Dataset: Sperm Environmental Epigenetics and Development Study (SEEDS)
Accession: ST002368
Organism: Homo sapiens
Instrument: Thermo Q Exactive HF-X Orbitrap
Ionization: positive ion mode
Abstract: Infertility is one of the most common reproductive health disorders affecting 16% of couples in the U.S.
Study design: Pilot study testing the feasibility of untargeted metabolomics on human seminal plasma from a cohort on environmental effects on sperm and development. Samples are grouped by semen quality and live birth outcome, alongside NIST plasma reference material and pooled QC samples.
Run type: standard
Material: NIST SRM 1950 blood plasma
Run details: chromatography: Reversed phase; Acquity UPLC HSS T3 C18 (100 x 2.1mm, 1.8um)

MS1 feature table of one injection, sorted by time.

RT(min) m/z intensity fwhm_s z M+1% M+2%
7.86 134.0715 1.8e5 56 - - -
7.86 139.0185 1.6e5 8 - - -
7.86 414.2697 1.5e5 23 - - -
7.89 195.0630 1.4e6 11 - - -
7.89 155.0704 4.9e5 11 - - -
7.89 267.1202 3.6e5 31 - - -
7.89 146.0603 3.2e5 12 - - -
7.89 313.0773 1.8e5 19 - - -
7.89 137.9916 1.8e5 87 - - -
7.89 184.9735 1.6e5 19 - - -
7.91 173.0245 2.9e5 167 - - -
7.91 163.9727 2.6e5 84 - - -
7.91 186.0762 2.0e5 72 - - -
7.91 174.1279 1.7e5 42 - - -
7.91 203.9933 1.5e5 9 - - -
7.94 73.0649 7.3e6 234 - - -
7.94 149.0030 1.2e6 16 - - -
7.94 142.1228 3.2e5 19 - - -
7.94 152.9605 1.7e5 12 - - -
7.97 225.0434 2.8e6 6 - - -
7.97 181.0495 3.1e5 12 - - -
7.97 95.0492 2.0e5 12 - - -
7.97 164.9910 1.7e5 11 - - -
7.97 231.0476 1.4e5 11 - - -
7.99 174.0289 2.2e6 403 - - -
7.99 181.0289 1.5e6 400 - - -
7.99 241.1047 1.4e6 8 - - -
7.99 194.1177 3.0e5 275 - - -
7.99 166.0864 1.9e5 23 - - -
8.02 171.0336 3.2e6 418 - - -
8.02 181.0836 2.7e6 20 - - -
8.02 156.0330 1.5e5 16 - - -
8.04 183.0994 1.5e6 9 - - -
8.04 141.0911 7.3e5 17 - - -
8.04 249.1097 2.5e5 20 - - -
8.04 141.0660 1.5e5 14 - - -
8.07 224.9845 1.8e6 5 - - -
8.07 256.0029 1.5e6 5 - - -
8.07 237.1098 1.4e6 6 - - -
8.07 143.0340 6.7e5 16 - - -
8.07 241.0383 6.6e5 6 - - -
8.07 153.0547 6.2e5 11 - - -
8.07 126.0551 5.6e5 283 - - -
8.07 160.0132 4.5e5 8 - - -
8.07 163.0731 4.3e5 11 - - -
8.07 181.0493 3.3e5 14 - - -
8.07 285.1307 3.1e5 16 - - -
8.07 128.0820 1.8e5 28 - - -
8.07 111.0234 1.7e5 17 - - -
8.07 160.1334 1.5e5 14 - - -
8.10 91.0391 7.6e6 169 - - -
8.10 127.0868 1.5e5 16 - - -
8.12 221.1149 7.2e5 17 - - -
8.12 123.0442 6.4e5 79 - - -
8.12 143.0701 2.0e5 28 - - -
8.12 118.1251 1.8e5 8 - - -
8.12 299.0617 1.8e5 12 - - -
8.15 207.0992 8.9e6 6 1 10 -
8.15 167.1067 2.5e6 6 - - -
8.15 185.1174 1.3e6 6 - - -
8.15 149.0030 1.1e6 11 - - -
8.15 163.0755 9.6e5 8 - - -
8.15 121.1013 7.5e5 9 - - -
8.15 107.0857 6.5e5 9 - - -
8.15 185.0575 5.4e5 8 - - -
8.18 84.9598 9.4e6 14 - - -
8.18 286.2012 4.3e6 6 1 14 -
8.18 118.1245 3.8e5 13 - - -
8.18 207.9666 2.2e5 46 - - -
8.18 294.9199 1.9e5 42 - - -
8.18 107.0284 1.7e5 20 - - -
8.20 111.0806 7.2e5 11 - - -
8.23 219.0162 1.9e5 22 - - -
8.25 143.0340 6.3e5 11 - - -
8.25 152.0703 3.0e5 32 - - -
8.25 180.9804 2.0e5 6 - - -
8.25 163.9807 2.0e5 20 - - -
8.25 113.0962 1.8e5 21 - - -
8.25 181.0022 1.8e5 8 - - -
8.28 221.0785 1.8e6 5 - - -
8.28 256.9448 4.8e5 294 - - -
8.28 391.2843 2.8e5 312 - - -
8.28 227.0890 1.9e5 8 - - -
8.28 137.9930 1.9e5 14 - - -
8.28 97.0285 1.8e5 28 - - -
8.28 336.9310 1.5e5 14 - - -
8.30 237.1098 1.7e6 6 - - -
8.30 149.0030 1.2e6 12 - - -
8.30 195.0178 6.8e5 498 - - -
8.30 272.9171 3.2e5 312 - - -
8.30 157.0023 2.1e5 107 - - -
8.30 174.1279 2.0e5 21 - - -
8.30 83.0492 1.9e5 14 - - -
8.30 125.0599 1.9e5 20 - - -
8.30 142.9495 1.9e5 14 - - -
8.30 117.9349 1.9e5 34 - - -
8.30 154.0476 1.7e5 12 - - -
8.30 231.9697 1.7e5 49 - - -
8.33 127.0347 7.0e6 117 1 2 -
8.33 158.0871 2.2e5 108 - - -
8.33 168.9892 1.9e5 23 - - -
8.33 154.1227 1.8e5 14 - - -
8.33 187.9713 1.7e5 11 - - -
8.33 189.0436 1.6e5 32 - - -
8.33 123.9754 1.6e5 15 - - -
8.33 167.0585 1.5e5 14 - - -
8.33 128.9799 1.4e5 17 - - -
8.35 209.1149 1.2e6 14 - - -
8.38 241.1410 7.5e5 12 - - -
8.38 169.1225 4.1e5 15 - - -
8.38 139.0697 3.4e5 8 - - -
8.38 119.0857 1.9e5 12 - - -
8.38 239.0588 1.7e5 15 - - -
8.40 223.1305 1.1e6 17 - - -
8.40 191.1044 5.2e5 21 - - -
8.40 151.1119 4.0e5 18 - - -
8.40 137.0592 2.5e5 27 - - -
8.43 84.9598 8.7e6 6 - - -
8.43 185.1150 7.1e6 5 - - -
8.43 167.1044 1.2e6 6 - - -
8.43 177.0888 4.2e5 23 - - -
8.43 166.0864 2.0e5 12 - - -
8.43 105.0398 1.9e5 170 - - -
8.46 143.0340 6.1e5 18 - - -
8.46 241.1046 2.6e5 6 - - -
8.46 329.1570 2.5e5 6 - - -
8.46 163.9807 2.4e5 14 - - -
8.46 201.0734 2.1e5 45 - - -
8.46 148.0971 2.0e5 23 - - -
8.46 135.9567 1.9e5 68 - - -
8.46 149.0178 1.8e5 6 - - -
8.46 123.0555 1.8e5 12 - - -
8.46 179.9886 1.8e5 11 - - -
8.46 190.0141 1.6e5 17 - - -
8.46 118.9768 1.6e5 8 - - -
8.48 277.1411 1.6e6 6 - - -
8.48 249.1098 3.5e5 11 - - -
8.48 255.1202 2.3e5 9 - - -
8.48 88.9527 1.7e5 15 - - -
8.51 84.9598 9.1e6 15 - - -
8.51 239.0914 7.6e6 6 - - -
8.51 195.0994 4.5e6 6 1 10 -
8.51 103.0755 4.5e6 154 - - -
8.51 213.9591 4.9e5 601 - - -
8.51 132.9568 4.0e5 18 - - -
8.51 152.0707 3.3e5 18 - - -
8.51 72.9372 2.1e5 68 - - -
8.51 180.9805 1.8e5 15 - - -
8.51 184.9735 1.7e5 24 - - -
8.51 172.0369 1.6e5 11 - - -
8.51 163.0745 1.5e5 9 - - -
8.53 723.8581 2.3e6 6 - - -
8.53 102.9704 1.8e6 174 - - -
8.53 723.6075 1.4e6 6 2 105 -
8.53 579.2878 1.3e6 8 - - -
8.53 724.3594 8.5e5 6 - - -
8.53 579.0872 6.2e5 6 - - -
8.53 579.6889 5.2e5 8 - - -
8.53 121.0650 2.2e5 32 - - -
8.53 173.0349 1.7e5 11 - - -
8.53 231.0476 1.6e5 14 - - -
8.56 134.9966 1.1e7 6 - - -
8.56 235.0942 9.6e5 6 - - -
8.56 183.1018 1.6e5 23 - - -
8.58 205.0837 4.2e5 14 - - -
8.61 211.1305 4.5e5 12 - - -
8.61 152.0166 4.5e5 6 - - -
8.64 238.0827 2.0e5 37 - - -
8.64 117.9348 1.9e5 18 - - -
8.66 151.0751 5.0e5 8 - - -
8.66 75.0805 2.2e5 51 - - -
8.68 135.0806 3.5e6 5 - - -
8.68 107.0493 2.4e6 6 - - -
8.68 239.1254 1.2e6 8 - - -
8.68 157.1225 3.3e5 21 - - -
8.68 181.0496 3.3e5 37 - - -
8.68 203.0042 2.1e5 24 - - -
8.68 125.0599 1.9e5 9 - - -
8.68 186.0762 1.8e5 21 - - -
8.68 174.0003 1.8e5 15 - - -
8.71 229.1411 4.6e6 9 1 9 -
8.71 143.0339 6.3e5 8 - - -
8.71 181.1200 4.7e5 8 - - -
8.71 295.1516 2.6e5 8 - - -
8.71 293.9346 2.2e5 51 - - -
8.71 187.9713 2.2e5 17 - - -
8.71 142.0864 1.8e5 28 - - -
8.71 195.9979 1.6e5 14 - - -
8.74 251.0890 7.5e5 9 - - -
8.74 141.0910 4.0e5 52 - - -
8.74 233.1148 3.5e5 6 - - -
8.74 203.9933 2.5e5 244 - - -
8.74 166.9808 1.8e5 14 - - -
8.76 163.1330 3.7e6 5 - - -
8.76 199.0942 2.5e6 6 - - -
8.76 125.0963 8.9e5 14 - - -
8.76 103.0391 2.5e5 28 - - -
8.76 255.9697 1.7e5 21 - - -
8.79 190.9843 2.4e5 18 - - -
8.79 89.9400 2.1e5 41 - - -
8.79 142.9495 2.0e5 18 - - -
8.79 166.0864 1.7e5 9 - - -
8.81 310.2013 6.8e5 11 - - -
8.84 123.0442 6.5e5 205 - - -
8.84 100.9321 3.9e5 625 - - -
8.84 294.9199 2.4e5 54 - - -
8.84 150.0084 2.3e5 21 - - -
8.84 137.0589 1.9e5 11 - - -
8.84 190.0141 1.9e5 34 - - -
8.84 123.0993 1.8e5 47 - - -
8.86 98.9843 9.6e6 6 - - -
8.86 155.0469 3.9e6 6 - - -
8.86 161.0962 1.9e6 6 - - -
8.86 127.0156 1.6e6 5 - - -
8.86 201.0887 1.4e6 6 - - -
8.86 131.0106 1.3e6 5 - - -
8.86 269.1359 8.4e5 8 - - -
8.86 134.9944 3.9e5 276 - - -
8.86 267.1202 2.9e5 9 - - -
8.86 92.0424 2.7e5 360 - - -
8.86 157.0023 2.5e5 43 - - -
8.86 105.0398 2.2e5 37 - - -
8.86 137.9906 1.8e5 46 - - -
8.89 116.9841 1.3e6 28 - - -
8.89 148.9744 2.6e5 26 - - -
8.89 226.9620 2.3e5 57 - - -
8.89 128.9798 1.8e5 26 - - -
8.91 273.1672 1.3e6 11 - - -
8.91 87.9607 3.4e5 372 - - -
8.91 104.0788 2.8e5 54 - - -
8.94 163.0606 3.6e6 18 - - -
8.94 189.0375 3.3e6 18 - - -
8.94 195.0869 3.0e6 18 1 6 6
8.94 181.0712 2.1e6 18 - - -
8.94 223.0941 1.1e6 8 - - -
8.94 251.0079 5.6e5 15 - - -
8.94 266.9802 3.4e5 20 - - -
8.94 190.0370 3.0e5 12 - - -
8.94 196.0865 2.9e5 15 - - -
8.94 173.1173 2.4e5 20 - - -
8.94 174.9915 2.4e5 49 - - -
8.94 154.1228 1.9e5 9 - - -
8.97 181.0836 3.6e6 8 - - -
8.97 143.0340 5.3e5 29 - - -
8.97 203.0529 5.0e5 26 - - -
8.97 182.0708 2.4e5 9 - - -
8.97 137.0599 1.9e5 12 - - -
8.99 296.1216 2.5e6 5 - - -
8.99 149.0599 1.6e6 5 - - -
8.99 191.0344 1.7e5 11 - - -
9.02 130.0654 5.9e6 6 - - -
9.02 223.1306 5.7e6 9 1 10 -
9.02 191.1044 2.9e6 9 1 9 -
9.02 257.1359 1.1e6 14 - - -
9.02 151.1119 7.7e5 11 - - -
9.02 133.1014 5.1e5 9 - - -
9.02 164.0602 3.5e5 17 - - -
9.02 165.0577 2.4e5 14 - - -
9.02 164.0639 2.2e5 8 - - -
9.04 125.0712 2.0e5 17 - - -
9.04 231.0476 1.7e5 25 - - -
9.07 101.0962 2.0e6 101 - - -
9.07 793.7907 1.2e6 14 - - -
9.07 793.3898 4.9e5 23 - - -
9.07 193.1313 4.4e5 455 - - -
9.07 139.0698 3.6e5 26 - - -
9.07 182.9507 2.6e5 35 - - -
9.07 170.0965 2.3e5 281 - - -
9.07 156.0997 2.1e5 28 - - -
9.09 217.1436 6.3e6 5 - - -
9.09 203.1279 2.9e6 5 - - -
9.09 125.0963 2.4e6 6 - - -
9.09 259.0853 2.4e6 5 - - -
9.09 83.0856 2.2e6 72 - - -
9.09 275.0576 1.8e6 5 - - -
9.09 157.1225 1.2e6 8 - - -
9.09 793.5904 1.1e6 12 - - -
9.09 793.9910 1.0e6 16 - - -
9.09 160.9533 8.7e5 431 - - -
9.09 185.1174 8.5e5 6 - - -
9.09 794.1916 5.9e5 18 - - -
9.09 171.1017 5.1e5 8 - - -
9.09 255.1202 3.1e5 40 - - -
9.09 180.9805 2.4e5 17 - - -
9.09 139.0775 2.3e5 12 - - -
9.09 111.0207 2.0e5 8 - - -
9.12 179.1044 6.6e5 15 - - -
9.12 173.0337 2.2e5 20 - - -
9.15 164.9886 6.8e5 94 - - -
9.15 391.2843 2.8e5 102 - - -
9.15 187.9713 1.8e5 9 - - -
9.17 136.9897 7.8e6 336 - - -
9.17 162.9893 5.1e6 373 - - -
9.17 192.9796 3.0e6 253 - - -
9.17 149.0030 1.1e6 22 - - -
9.17 262.9162 3.9e5 236 - - -
9.17 118.1252 2.6e5 11 - - -
9.17 158.9533 2.5e5 11 - - -
9.20 192.9908 5.6e5 143 - - -
9.20 152.0707 4.0e5 51 - - -
9.20 253.1410 3.0e5 17 - - -
9.20 794.3920 2.9e5 14 - - -
9.20 166.0617 2.2e5 21 - - -
9.20 175.9855 1.7e5 14 - - -
9.22 193.0837 2.7e6 8 - - -
9.22 153.0912 2.0e6 6 - - -
9.22 183.0994 1.9e6 6 - - -
9.22 143.1068 1.3e6 6 - - -
9.22 120.9948 1.1e6 361 - - -
9.22 169.1200 6.4e5 11 - - -
9.22 177.9928 4.1e5 637 - - -
9.22 202.0331 2.8e5 18 - - -
9.22 101.1074 2.4e5 64 - - -
9.25 116.9884 4.4e5 25 - - -
9.28 243.0904 9.2e6 8 1 11 -
9.28 259.0627 7.5e6 8 1 10 30
9.28 155.1068 7.1e6 8 1 9 -
9.28 173.1174 4.1e6 8 - - -
9.28 213.1098 3.8e6 8 1 9 -
9.28 127.1119 2.7e6 8 - - -
9.28 258.0549 2.6e6 8 - - -
9.28 290.0811 2.5e6 8 - - -
9.28 172.1333 2.2e6 8 - - -
9.28 217.0812 2.0e6 8 - - -
9.28 137.0963 2.0e6 8 - - -
9.28 209.1149 1.7e6 9 - - -
9.28 310.2013 1.7e6 6 - - -
9.28 281.0863 1.3e6 8 - - -
9.28 249.1074 1.3e6 8 - - -
9.28 119.0857 1.3e6 8 - - -
9.28 91.0543 1.2e6 11 - - -
9.28 275.1165 1.2e6 8 - - -
9.28 190.1439 1.1e6 8 - - -
9.28 257.0701 8.9e5 8 - - -
9.28 145.0497 8.5e5 14 - - -
9.28 263.0585 8.1e5 8 - - -
9.28 111.0806 6.2e5 12 - - -
9.28 93.0700 5.0e5 12 - - -
9.28 293.0894 4.5e5 6 - - -
9.28 154.1228 4.0e5 11 - - -
9.30 217.0472 5.3e6 6 - - -
9.30 163.0391 2.7e6 6 - - -
9.30 237.1097 2.5e6 6 - - -
9.30 235.0941 2.0e6 6 - - -
9.30 211.0642 1.3e6 8 - - -
9.30 289.0958 1.0e6 8 - - -
9.30 169.1224 7.3e5 8 - - -
9.30 177.0888 6.5e5 6 - - -
9.30 208.0029 5.8e5 609 - - -
9.30 209.0108 5.6e5 305 - - -
9.30 253.1046 5.3e5 9 - - -
9.30 183.1018 4.4e5 12 - - -
9.30 139.0698 3.6e5 11 - - -
9.30 94.0414 2.8e5 52 - - -
9.30 180.0512 2.6e5 14 - - -
9.30 115.0380 2.4e5 26 - - -
9.30 182.9952 2.3e5 70 - - -
9.30 105.0700 2.0e5 14 - - -
9.30 143.0697 2.0e5 51 - - -
9.30 75.0805 2.0e5 26 - - -
9.30 121.0650 1.9e5 14 - - -
9.32 185.0575 1.9e6 6 - - -
9.32 163.0755 1.8e6 7 - - -
9.32 149.0030 9.2e5 9 - - -
9.32 145.0649 3.9e5 9 - - -
9.32 195.1381 3.4e5 9 - - -
9.32 190.9842 2.2e5 31 - - -
9.32 187.0579 2.2e5 17 - - -
9.35 235.1305 1.5e6 14 - - -
9.35 88.9685 9.9e5 550 - - -
9.35 141.0908 2.9e5 39 - - -
9.35 191.0003 2.3e5 123 - - -
9.37 86.9528 6.0e5 472 - - -
9.37 117.0547 2.2e5 12 - - -
9.40 229.1411 3.0e6 5 - - -
9.40 159.1170 5.8e5 9 - - -
9.40 203.0679 4.9e5 9 - - -
9.40 267.1202 3.6e5 57 - - -
9.40 311.1465 3.3e5 26 - - -
9.40 308.9360 2.3e5 175 - - -
9.42 134.9966 1.0e7 14 - - -
9.42 149.0030 9.1e5 12 - - -
9.42 156.0423 2.1e5 11 - - -
9.45 165.9880 2.5e6 438 - - -
9.45 165.9851 1.9e6 255 - - -
9.45 164.9812 1.1e6 208 - - -
9.45 164.9777 6.7e5 466 - - -
9.45 164.9887 6.2e5 120 - - -
9.45 143.0338 5.8e5 6 - - -
9.45 165.9811 3.2e5 399 - - -
9.45 182.9507 2.6e5 103 - - -
9.45 109.0762 2.5e5 479 - - -
9.45 385.2196 2.2e5 8 - - -
9.45 153.0081 1.9e5 15 - - -
9.48 158.9642 1.5e6 611 - - -
9.48 145.0497 7.7e5 48 - - -
9.48 167.0496 4.4e5 366 - - -
9.48 135.0234 3.4e5 431 - - -
9.48 207.9666 2.5e5 51 - - -
9.48 125.0599 2.0e5 8 - - -
